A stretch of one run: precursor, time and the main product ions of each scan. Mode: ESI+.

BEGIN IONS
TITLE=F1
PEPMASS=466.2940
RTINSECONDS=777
80.0566 100
88.0511 36
123.0410 26
124.0803 36
133.0852 58
170.8766 33
177.1187 26
177.9888 28
239.1499 29
256.9476 26
266.0925 26
272.9583 45
280.1409 50
299.1883 29
299.2718 33
385.0727 36
392.0898 29
406.4015 26
407.2134 32
426.3029 55
426.3358 36
456.8029 33
END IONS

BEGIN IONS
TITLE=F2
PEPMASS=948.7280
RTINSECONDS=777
89.0597 1
133.0847 3
177.1158 1
221.1456 1
265.1674 1
341.3434 1
341.3579 1
385.3702 2
679.4180 1
905.6441 1
931.6965 11
932.6934 5
948.7205 100
END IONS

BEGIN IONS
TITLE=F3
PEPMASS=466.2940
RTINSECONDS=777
89.0599 100
102.0685 96
123.1180 56
124.0771 27
149.1320 24
182.1078 37
189.1387 51
221.1936 32
239.1497 24
249.7319 39
253.0955 27
261.9883 25
269.1958 24
285.8843 24
337.2209 36
341.2209 28
393.3189 28
400.2281 25
403.3324 27
425.2184 48
425.3280 25
426.3413 31
END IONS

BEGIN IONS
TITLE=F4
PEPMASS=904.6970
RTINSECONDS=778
87.0449 1
89.0585 2
89.0660 1
133.0884 3
175.1016 1
177.1092 1
177.1178 2
221.1377 2
309.2014 1
341.3423 2
385.3610 1
385.3778 1
386.3725 1
397.2464 1
429.4109 1
635.3925 1
799.6315 1
887.6695 16
888.6734 6
904.6940 100
END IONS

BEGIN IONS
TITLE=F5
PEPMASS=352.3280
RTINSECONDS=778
265.1417 3
270.2798 100
271.2833 15
END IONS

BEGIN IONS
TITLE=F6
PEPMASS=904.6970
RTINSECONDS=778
89.0597 1
111.1209 1
117.0898 1
133.0858 6
177.1088 2
177.1183 2
219.1296 1
221.1390 2
253.2905 1
265.1653 2
309.1959 1
341.3304 1
341.3484 3
353.2216 2
385.3664 2
385.3851 1
386.3743 1
429.3940 1
441.2656 1
887.6678 14
888.6768 8
904.6934 100
END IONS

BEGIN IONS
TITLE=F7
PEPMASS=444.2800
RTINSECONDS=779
89.0586 39
134.0173 26
151.1492 26
173.0923 26
184.1075 28
199.0716 25
224.0974 24
240.9990 24
245.1499 43
260.1668 25
299.0820 24
329.2919 62
332.9806 24
342.2445 45
403.3030 100
416.1834 25
426.3439 33
END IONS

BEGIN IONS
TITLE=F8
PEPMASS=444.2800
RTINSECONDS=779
102.0612 29
137.1252 28
146.0911 29
160.9770 29
161.1335 37
175.0787 40
176.1067 31
177.1631 29
178.1672 34
214.0123 28
261.1273 29
302.2820 26
323.1428 51
328.6872 100
361.9374 31
386.2018 53
390.9620 28
427.2600 26
444.2841 59
END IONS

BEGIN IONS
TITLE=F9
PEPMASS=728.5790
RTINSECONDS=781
89.0602 42
97.1071 6
117.0900 7
133.0864 68
141.1650 9
155.1846 11
161.1178 9
175.0966 7
177.1112 31
177.1208 7
265.1609 12
268.1820 7
309.1994 12
341.3397 15
341.3617 9
385.3734 42
441.2602 8
459.2710 9
711.5585 80
711.5925 19
712.5754 50
728.5892 100
END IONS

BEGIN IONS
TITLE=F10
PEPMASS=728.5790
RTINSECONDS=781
71.0820 5
89.0595 23
117.0892 11
133.0870 100
161.1176 5
177.1145 56
221.1384 23
265.1609 6
297.3101 4
297.3223 6
298.3137 4
341.3405 24
342.3466 8
353.2270 10
385.3658 13
415.2549 6
459.2870 14
632.4258 4
654.4453 7
711.5651 64
712.5615 32
728.5872 94
END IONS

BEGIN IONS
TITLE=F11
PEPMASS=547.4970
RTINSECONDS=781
209.2031 4
210.1849 100
210.1940 36
211.1897 8
227.2112 28
228.2124 3
287.2326 3
487.4162 2
530.4921 7
531.4908 2
547.4969 2
END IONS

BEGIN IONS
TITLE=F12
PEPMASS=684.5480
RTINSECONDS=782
89.0603 27
117.0924 7
117.0997 9
127.1481 5
133.0854 100
134.0869 6
177.1120 30
221.1387 14
253.2907 7
297.3204 5
309.1965 9
329.1714 5
341.3406 25
342.3527 6
385.3673 7
385.3872 7
386.3796 8
397.2480 9
415.2512 16
667.5358 76
668.5257 14
668.5579 11
END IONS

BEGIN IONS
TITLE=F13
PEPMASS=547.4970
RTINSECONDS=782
95.0925 3
122.8459 4
133.9765 2
166.0978 2
209.1944 3
209.2091 4
210.1859 100
211.1892 6
211.2004 5
227.1940 3
227.2148 29
228.2259 2
269.1330 2
349.3590 2
390.2248 2
471.4389 3
512.4709 2
530.4880 5
530.5081 8
END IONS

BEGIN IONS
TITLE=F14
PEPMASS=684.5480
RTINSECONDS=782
87.0430 9
89.0604 57
117.0930 11
133.0864 100
134.0875 7
141.1663 5
141.1747 6
175.0967 8
177.1134 63
178.1203 7
221.1431 28
223.1540 9
265.1631 13
341.3427 30
342.3478 5
385.3659 28
415.2471 21
415.2643 15
491.4400 6
579.5047 9
667.5403 84
668.5389 29
END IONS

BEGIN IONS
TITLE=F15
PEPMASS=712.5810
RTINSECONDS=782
89.0562 15
89.0626 16
97.0987 12
117.0953 11
133.0870 79
161.1231 15
175.0920 11
177.1130 63
185.1166 10
221.1368 18
223.1527 13
267.1866 11
341.3440 30
385.3648 16
385.3793 9
415.2668 31
415.2818 11
439.2180 9
667.5383 25
667.5614 23
668.5358 32
712.5776 100
END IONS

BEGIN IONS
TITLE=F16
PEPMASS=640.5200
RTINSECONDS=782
85.1009 7
85.1058 7
89.0600 71
111.1156 6
117.0939 8
133.0821 46
133.0890 100
134.0928 7
177.1132 42
297.3123 12
341.3450 15
341.3578 11
342.3527 12
371.2165 9
371.2274 10
371.2464 9
385.3691 30
385.3883 7
386.3669 7
623.5130 41
624.5001 8
624.5374 11
END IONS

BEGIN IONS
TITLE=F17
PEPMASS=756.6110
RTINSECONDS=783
99.0800 26
133.0828 52
175.1320 37
177.1137 100
190.0582 29
281.0540 55
307.3070 42
348.1706 37
386.3807 38
397.2519 27
403.2010 27
465.3932 25
468.2947 31
468.4124 26
582.3654 26
604.3680 33
634.2387 26
641.4400 34
711.5416 27
711.5731 36
713.5193 45
739.4979 26
END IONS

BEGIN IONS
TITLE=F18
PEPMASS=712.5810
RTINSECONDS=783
89.0606 15
133.0786 14
133.0887 100
155.1798 9
177.1147 57
178.1131 12
220.2198 12
223.1596 10
265.1709 28
266.1138 21
341.3356 9
342.3241 10
385.3655 26
387.3296 9
415.2484 37
494.8418 10
525.3882 10
664.3766 15
667.5259 23
668.5396 48
671.4717 12
677.6630 10
END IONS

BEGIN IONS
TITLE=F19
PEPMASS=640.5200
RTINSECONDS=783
62.9274 6
87.0419 6
89.0607 57
97.0997 9
117.0895 15
133.0877 100
139.1492 7
177.1122 34
221.1393 10
253.2900 7
297.3062 8
309.1926 5
327.1960 7
341.3397 11
342.3464 10
371.2272 20
385.3713 10
623.5048 39
623.5231 18
624.4896 12
624.5134 16
624.5377 6
END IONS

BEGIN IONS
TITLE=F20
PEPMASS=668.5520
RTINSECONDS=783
57.0748 12
83.0845 15
89.0619 71
123.0785 9
133.0857 100
139.1068 11
141.1673 10
177.1131 17
203.1826 10
212.2503 10
221.1454 26
310.1682 13
331.1550 11
443.3204 20
495.2944 10
528.4877 10
531.7402 10
579.4907 21
623.5104 46
623.5306 24
624.5201 40
656.6168 10
END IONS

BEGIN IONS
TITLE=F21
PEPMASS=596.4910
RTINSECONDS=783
89.0606 77
125.1386 7
133.0873 100
177.1145 56
195.1296 8
221.1404 8
238.1884 8
239.1520 7
253.3095 11
265.1611 10
327.1985 16
327.2099 7
341.3581 10
342.3347 9
385.3717 7
407.2942 9
443.3069 7
443.3260 6
555.3588 7
579.4757 19
579.5015 7
580.4941 11
END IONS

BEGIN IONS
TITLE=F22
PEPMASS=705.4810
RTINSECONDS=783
175.0992 14
181.0416 5
352.7817 4
355.2593 8
387.2411 4
403.1873 6
421.2555 4
427.1129 6
444.3146 4
506.3381 4
525.6100 5
565.5061 4
605.3367 7
606.3716 5
622.9609 4
631.3951 6
645.4861 4
651.5398 4
661.4069 4
671.3069 4
688.3450 5
705.4810 100
END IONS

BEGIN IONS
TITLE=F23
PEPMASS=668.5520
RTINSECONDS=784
85.1069 15
89.0600 60
89.0900 12
133.0850 99
177.1130 65
178.1273 22
209.0844 12
219.1247 12
253.2871 26
265.1774 25
268.2812 18
371.1035 14
371.2424 53
385.3622 16
385.3734 16
511.3073 25
587.5469 12
623.4925 30
623.5252 100
624.5167 28
633.8384 14
634.3268 18
END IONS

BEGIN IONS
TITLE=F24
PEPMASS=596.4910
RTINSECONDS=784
83.0872 5
89.0614 44
111.1165 12
123.1255 5
133.0857 100
134.0904 13
138.0943 6
155.1873 8
177.1189 30
183.2154 7
205.1171 9
221.1411 6
238.1784 12
253.2871 6
283.1772 11
297.3162 7
325.2834 5
327.2051 35
328.1944 5
341.3484 10
579.4784 32
580.4952 9
END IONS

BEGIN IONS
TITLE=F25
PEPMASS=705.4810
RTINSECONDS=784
157.0836 2
238.1860 2
253.1188 2
253.1404 2
331.0183 2
337.2333 4
356.0740 2
377.2301 2
380.7943 2
489.4064 5
547.4749 4
553.5063 2
564.5048 7
591.3924 3
621.3969 2
621.4684 2
633.4515 3
645.4409 2
645.4860 6
645.5557 2
669.5103 2
705.4916 100
END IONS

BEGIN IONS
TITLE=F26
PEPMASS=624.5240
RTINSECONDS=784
71.0851 24
89.0550 36
91.0704 18
97.0996 50
113.1385 22
117.0938 22
133.0873 100
133.0932 44
177.1149 22
221.1414 51
327.1995 55
341.3422 36
385.3755 33
403.2835 19
487.3210 18
535.4764 24
579.4763 45
579.4995 68
580.4727 34
580.5005 50
607.4384 18
624.5151 34
END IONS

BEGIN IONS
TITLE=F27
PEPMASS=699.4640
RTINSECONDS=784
99.0831 43
233.1810 30
283.2010 40
286.2995 34
290.2160 60
329.3229 69
345.1241 40
404.1047 40
459.2928 50
494.4120 39
519.4629 31
540.3505 31
559.4614 37
565.8553 34
584.9084 34
610.3273 46
611.4714 50
618.9902 33
635.7369 54
636.6304 50
658.9943 34
673.5413 100
END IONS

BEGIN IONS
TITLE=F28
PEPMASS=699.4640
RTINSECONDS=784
117.0844 1
164.0171 1
191.0815 1
219.1647 2
250.1744 1
290.0959 1
301.0773 1
348.0672 1
359.1324 1
360.0130 1
362.1621 1
399.3240 1
481.3956 1
491.9068 1
505.3460 1
527.3067 1
607.3680 1
616.9496 1
633.2364 1
643.1106 1
676.9211 1
699.4730 100
END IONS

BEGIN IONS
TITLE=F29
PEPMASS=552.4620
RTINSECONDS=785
57.0725 4
89.0596 49
89.0670 25
111.1185 8
131.0701 5
133.0858 100
134.0908 8
137.1286 6
141.1667 3
177.1117 43
195.1190 7
209.1218 5
283.1789 45
284.1509 4
296.3062 4
341.3427 9
342.3502 5
443.2949 3
447.4359 5
535.4603 8
536.4630 4
552.4683 12
END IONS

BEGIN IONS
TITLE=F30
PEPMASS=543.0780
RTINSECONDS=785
73.0238 45
222.9134 100
375.9285 42
458.3507 58
501.4485 53
502.4049 75
503.2879 47
525.4251 87
528.1708 62
532.7753 72
END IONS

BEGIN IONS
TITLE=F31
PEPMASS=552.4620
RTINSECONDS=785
83.0873 6
89.0591 31
89.0649 14
89.0704 10
95.0932 4
97.1013 4
111.1222 4
131.0749 4
133.0869 100
155.1836 5
169.2052 9
177.1123 26
194.9298 3
195.1212 5
213.1473 5
283.1777 43
284.1757 4
385.3788 4
447.4055 5
491.4450 9
492.4526 4
511.2930 4
END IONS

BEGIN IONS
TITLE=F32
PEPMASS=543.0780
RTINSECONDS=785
195.9575 63
224.0556 40
285.2659 46
329.2088 46
428.1585 40
455.4072 38
469.3961 100
483.3896 98
485.3953 56
487.4147 54
490.0357 56
497.3811 40
503.0293 46
508.3549 48
516.3497 38
525.3334 38
526.4276 44
526.4992 40
END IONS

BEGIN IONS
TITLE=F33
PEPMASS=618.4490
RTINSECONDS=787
123.0423 4
153.0452 4
170.9634 7
181.0796 4
257.1467 4
278.1754 5
321.2938 4
359.1804 5
363.2402 12
389.1812 8
389.2185 4
391.3275 6
402.1956 8
428.4385 6
451.3422 4
497.4814 5
513.4749 10
541.4418 5
556.5190 9
559.4680 7
573.4066 5
618.4543 100
END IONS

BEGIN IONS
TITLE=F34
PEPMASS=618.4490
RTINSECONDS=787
100.1169 38
113.1068 46
115.0602 44
207.0984 72
209.1075 38
254.8737 49
264.1766 38
278.1752 89
303.1693 92
359.7162 55
387.9809 41
408.2566 40
409.3216 57
450.2501 46
475.4105 41
529.4384 38
535.3989 81
558.4685 73
559.4560 85
559.4779 100
560.4867 60
601.4207 93
END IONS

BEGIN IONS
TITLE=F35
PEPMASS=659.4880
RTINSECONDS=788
74.1001 11
207.1417 8
222.0906 10
236.1050 13
252.1843 8
253.1003 11
263.1623 12
310.0325 8
335.2110 28
369.2372 11
381.3445 8
459.2801 13
473.3282 7
473.4261 8
495.7539 10
501.3384 15
545.4022 7
560.4180 9
575.4965 8
601.4728 11
641.5248 10
659.4831 100
END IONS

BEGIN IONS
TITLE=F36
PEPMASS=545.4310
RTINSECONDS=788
123.0428 14
165.1269 14
333.2732 18
391.3322 32
401.3117 18
415.3830 15
431.3509 14
445.2731 16
457.4385 100
458.4467 62
463.9472 23
471.3951 16
471.4737 18
473.3555 17
486.8591 14
487.4084 16
488.4189 18
500.3003 15
504.4178 20
505.3587 16
527.4459 32
528.4406 25
END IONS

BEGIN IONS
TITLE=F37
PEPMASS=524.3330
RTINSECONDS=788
89.0643 69
97.0979 40
133.0848 31
163.1584 69
171.1115 31
196.1008 31
197.1252 61
200.1104 40
221.1814 39
257.1571 100
268.1649 50
297.0291 95
306.0411 32
363.3327 55
427.3811 32
446.4480 89
448.2809 40
461.3376 95
483.0794 35
487.3939 45
488.4378 42
507.3267 32
END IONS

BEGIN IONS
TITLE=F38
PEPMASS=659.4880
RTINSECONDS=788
59.0507 25
101.0582 100
137.1349 25
217.1457 25
229.1594 97
256.0765 23
263.1284 27
266.9755 24
385.2161 22
386.2791 61
483.2970 57
515.7902 25
543.1221 30
571.4930 21
584.4340 22
598.9476 28
601.4943 28
601.5394 21
602.5059 52
618.4520 20
641.4979 40
642.5377 21
END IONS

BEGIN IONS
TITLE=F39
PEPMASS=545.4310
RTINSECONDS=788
85.1026 17
123.0483 14
135.1194 13
154.1356 14
161.1318 12
193.0833 13
230.1979 15
265.1170 13
304.2761 13
335.1264 13
398.2382 12
398.3391 16
427.3050 15
457.4374 100
475.2307 13
484.4600 20
487.4178 35
488.4131 32
504.3173 17
505.4630 17
528.4392 15
528.4558 24
END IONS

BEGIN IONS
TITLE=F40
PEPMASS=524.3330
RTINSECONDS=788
100.0751 81
227.1362 100
238.1451 50
243.2125 60
268.9956 40
277.1405 58
283.1660 44
283.1886 63
285.1866 50
303.2824 79
330.1814 38
372.9616 48
375.2502 44
396.4385 44
444.7350 48
462.2823 75
483.2854 83
483.3500 38
483.3893 75
484.3658 52
507.4855 54
514.8765 46
END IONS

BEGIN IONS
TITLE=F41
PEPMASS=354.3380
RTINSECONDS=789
59.0531 10
85.1061 7
87.0468 15
88.1119 5
95.0827 7
98.9862 7
103.0699 5
109.0224 5
116.0418 5
172.1708 5
209.0844 5
235.1347 5
267.0010 6
268.1740 7
281.1738 7
284.2964 100
284.3160 16
285.2960 39
311.2250 7
313.0256 5
326.0538 6
338.1812 6
END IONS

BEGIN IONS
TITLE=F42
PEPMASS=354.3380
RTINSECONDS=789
71.0863 24
84.0443 19
102.0905 25
102.0948 32
122.0354 16
137.0608 22
139.0876 16
147.0551 16
158.1534 16
183.0155 85
192.1009 42
205.1291 24
228.2338 16
231.1317 16
233.1130 16
242.1981 20
255.0505 19
269.1096 17
284.2910 100
284.3054 93
285.3085 63
291.1644 29
END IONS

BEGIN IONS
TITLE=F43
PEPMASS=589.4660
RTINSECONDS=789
163.1460 23
178.0900 23
179.1854 24
187.1523 27
201.0752 27
207.0645 21
223.0970 22
321.2149 33
389.3509 49
401.1729 24
409.4740 22
421.3474 35
433.1299 26
437.0653 27
455.0370 24
475.4140 100
489.4415 25
490.4122 28
490.4269 41
530.3688 24
544.4905 23
549.3499 22
END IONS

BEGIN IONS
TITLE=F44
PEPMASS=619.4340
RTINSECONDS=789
139.1495 5
191.1774 4
205.0936 4
220.1490 5
236.1014 4
237.1462 4
252.1711 4
278.1868 5
445.3651 4
463.3800 4
530.8575 4
532.5070 4
533.3713 5
542.4518 5
557.5304 4
559.4367 5
562.4385 5
575.3411 6
577.3347 5
584.4044 7
601.5095 4
619.4408 100
END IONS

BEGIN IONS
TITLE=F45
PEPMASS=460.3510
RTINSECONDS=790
93.0651 55
100.1114 48
136.1093 57
175.0358 50
191.1415 43
225.2218 41
236.1257 66
263.1154 48
290.7502 59
309.1165 100
345.1552 48
420.3427 43
443.2921 41
452.9069 41
END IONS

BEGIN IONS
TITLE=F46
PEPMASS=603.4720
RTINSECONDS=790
185.1222 37
237.1113 100
261.1709 48
303.2296 52
347.1117 50
372.1356 76
391.2698 41
433.3220 39
434.3730 41
445.3823 39
485.4071 50
487.4038 44
491.4006 43
515.4910 87
516.5002 41
542.5104 43
545.4486 43
547.5114 39
564.3598 48
585.4970 54
590.0500 39
592.9896 39
END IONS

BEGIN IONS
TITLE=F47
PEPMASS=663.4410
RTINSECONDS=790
183.1011 31
184.9763 31
193.0826 24
207.1094 43
244.1561 85
246.1614 26
421.3946 31
439.1981 31
443.2518 27
456.3621 44
486.1303 26
517.4367 29
552.3436 100
582.3917 25
601.5178 32
616.5321 25
617.4028 32
618.5082 25
623.4208 26
627.4335 24
627.5931 37
641.4061 44
END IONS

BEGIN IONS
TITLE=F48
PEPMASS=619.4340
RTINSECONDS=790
87.0416 2
121.1044 6
144.1154 2
150.0920 4
231.2154 2
257.1514 3
339.1867 3
431.3594 3
433.2637 2
450.2714 2
496.9745 4
513.4515 3
513.4762 3
518.4219 2
539.4024 2
545.4585 2
559.4790 4
561.5073 3
568.4755 3
579.3638 2
583.5102 2
619.4355 100
END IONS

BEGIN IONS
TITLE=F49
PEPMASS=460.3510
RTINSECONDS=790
125.0274 27
138.1309 27
182.0561 27
191.1104 37
201.0375 26
229.0412 27
259.0903 28
291.0845 35
293.2132 28
296.3334 44
305.1665 31
306.1385 28
344.2207 30
372.1848 26
420.3257 30
460.3467 100
END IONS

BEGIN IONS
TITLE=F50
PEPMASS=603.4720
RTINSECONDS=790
177.1572 34
193.0827 46
227.2072 39
266.1553 80
309.0389 34
321.2373 44
347.1504 39
350.9906 72
358.3549 43
391.3193 36
401.1355 72
457.3973 100
513.3033 36
515.4958 69
516.4991 74
543.4804 52
545.4704 49
557.1302 36
562.3362 46
569.5143 38
585.5023 69
597.2263 46
END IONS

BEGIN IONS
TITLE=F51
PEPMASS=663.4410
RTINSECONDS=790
193.1224 5
247.1326 6
263.2397 12
278.2412 5
321.2812 6
335.1215 5
364.2183 9
434.3557 6
457.3498 5
471.7874 18
551.3331 15
561.4917 5
578.4104 7
603.5278 19
607.3865 6
608.3618 6
621.2338 5
621.4195 7
622.3576 6
635.4358 8
645.5367 12
663.4475 100
END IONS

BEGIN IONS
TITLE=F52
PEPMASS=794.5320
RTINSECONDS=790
95.0879 2
111.1118 2
149.1302 4
186.1228 2
223.0950 2
283.0460 2
312.9526 2
313.1868 2
313.2849 5
324.1570 3
535.4371 2
549.4952 2
559.3468 2
628.3871 2
658.5424 4
701.0569 5
709.4774 4
716.9443 4
733.5786 3
735.0098 3
777.5662 2
794.5275 100
END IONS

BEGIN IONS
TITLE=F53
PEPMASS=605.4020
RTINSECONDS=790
101.0603 64
149.0854 38
175.1333 30
228.2069 36
239.1790 33
273.1071 34
291.1497 33
291.1853 32
336.8455 29
402.1207 29
461.3756 38
487.3327 55
488.4130 30
490.4218 33
517.4244 37
517.5062 29
553.3773 28
569.3815 100
575.4266 34
585.5374 47
587.4074 49
589.4969 38
END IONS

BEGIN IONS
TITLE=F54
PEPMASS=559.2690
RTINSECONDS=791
140.0653 68
142.9380 97
164.1200 94
184.0473 58
208.0644 65
241.2399 77
266.2120 58
307.0430 77
311.2103 94
335.2132 87
381.1894 68
413.3763 77
416.8508 65
439.3419 100
499.4061 68
514.4111 71
518.4253 90
519.2723 71
519.3885 65
521.0676 61
541.3483 94
544.8252 71
END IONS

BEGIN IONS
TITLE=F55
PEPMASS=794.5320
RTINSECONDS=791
175.1374 2
186.1182 3
267.8418 2
311.3016 3
316.8919 2
321.1016 2
383.2495 4
387.1747 3
420.7161 2
442.2521 3
467.2172 4
469.4123 5
507.3001 3
513.4374 3
516.4204 3
518.3470 4
562.4854 2
689.8395 3
717.7997 3
749.4280 3
751.5468 3
794.5352 100
END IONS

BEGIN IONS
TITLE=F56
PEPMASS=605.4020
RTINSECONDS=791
227.2081 4
245.2241 8
250.1534 6
291.1907 7
302.7114 5
375.3204 8
389.1642 4
420.9091 4
433.3262 7
490.4166 12
499.4018 9
501.4635 4
541.3206 13
545.4510 5
546.4182 5
560.3605 5
573.3688 6
575.4797 5
588.4265 5
588.5728 6
594.9977 5
605.4069 100
END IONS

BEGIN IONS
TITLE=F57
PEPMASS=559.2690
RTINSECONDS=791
80.0545 47
137.0533 55
177.1129 79
179.0622 50
193.1147 53
217.9678 63
239.1708 50
280.1771 87
336.2876 58
339.0212 47
344.0878 47
359.2242 71
366.3059 61
375.3150 47
436.2245 63
450.3999 53
471.4629 66
501.4329 53
523.3914 55
541.3102 66
542.3978 100
542.4891 100
END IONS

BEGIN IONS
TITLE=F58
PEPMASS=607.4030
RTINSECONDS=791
178.1293 52
184.1061 41
197.0784 52
227.2030 50
249.1438 48
274.9725 41
305.1798 48
351.1801 41
401.0675 41
406.2353 41
412.3593 100
413.3099 60
433.3406 72
457.2182 45
464.4349 45
466.2206 45
481.2728 52
507.3943 58
513.4656 54
551.3154 50
551.3499 50
596.7892 58
END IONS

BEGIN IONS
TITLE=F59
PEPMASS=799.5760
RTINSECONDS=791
135.1137 4
222.1585 5
349.2569 7
389.2885 6
397.2698 6
423.0103 4
443.2768 7
458.4214 7
544.3508 6
554.2521 6
554.3934 9
561.7029 4
577.3468 9
633.4445 13
651.4269 5
683.4213 5
687.5065 6
718.9713 5
742.5478 4
754.4238 5
759.1452 5
799.5814 100
END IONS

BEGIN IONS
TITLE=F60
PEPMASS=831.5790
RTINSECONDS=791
71.0849 2
133.0880 2
214.1553 3
215.0618 4
281.0605 3
295.0748 4
295.0876 2
323.1242 5
408.1113 2
413.2710 2
423.1761 2
464.7772 4
610.6758 4
618.3577 3
629.4537 3
667.5488 2
748.4739 3
773.5058 2
778.5609 2
785.4670 2
786.5686 2
831.5820 100
END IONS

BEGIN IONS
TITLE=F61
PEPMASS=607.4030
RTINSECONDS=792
156.0391 59
197.0579 30
206.0052 30
235.1295 30
271.1604 100
282.1300 33
331.1152 43
336.2360 39
353.2537 36
389.2636 34
433.3077 43
472.4498 36
475.2696 51
483.4384 31
487.3089 34
521.3388 31
561.3581 33
566.3250 33
566.4299 54
567.3676 43
589.4009 75
591.3820 48
END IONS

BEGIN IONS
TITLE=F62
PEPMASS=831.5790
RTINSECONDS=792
115.0751 3
117.0969 3
149.0242 4
167.1161 3
177.1164 3
185.0794 4
262.1582 3
317.1834 4
391.2858 3
441.2989 4
457.2452 3
483.3530 3
537.4546 3
589.3206 3
602.4845 6
635.3849 3
664.4464 3
667.5596 3
732.3409 3
784.4988 6
790.0211 4
831.5672 100
END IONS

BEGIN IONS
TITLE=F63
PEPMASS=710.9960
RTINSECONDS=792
59.0527 25
113.0738 33
117.0975 61
175.1336 40
215.1427 24
233.1723 30
235.1760 100
287.0929 25
319.2967 25
336.2089 28
447.8129 49
448.2996 24
463.2968 29
490.3954 29
491.3660 55
519.4429 57
563.3682 34
576.3736 25
609.3969 28
693.1997 25
693.4478 51
695.4335 28
END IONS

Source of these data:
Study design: Root exudates of about 19 cover crop species were profiled by untapped LC-MS/MS in data-dependent acquisition mode. Each species has about three replicates, alongside pooled QC and blank samples. The design supports comparing exudate profiles between species.
Run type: blank
Study: CoverCrop RootExudates LCMS/MS DDA
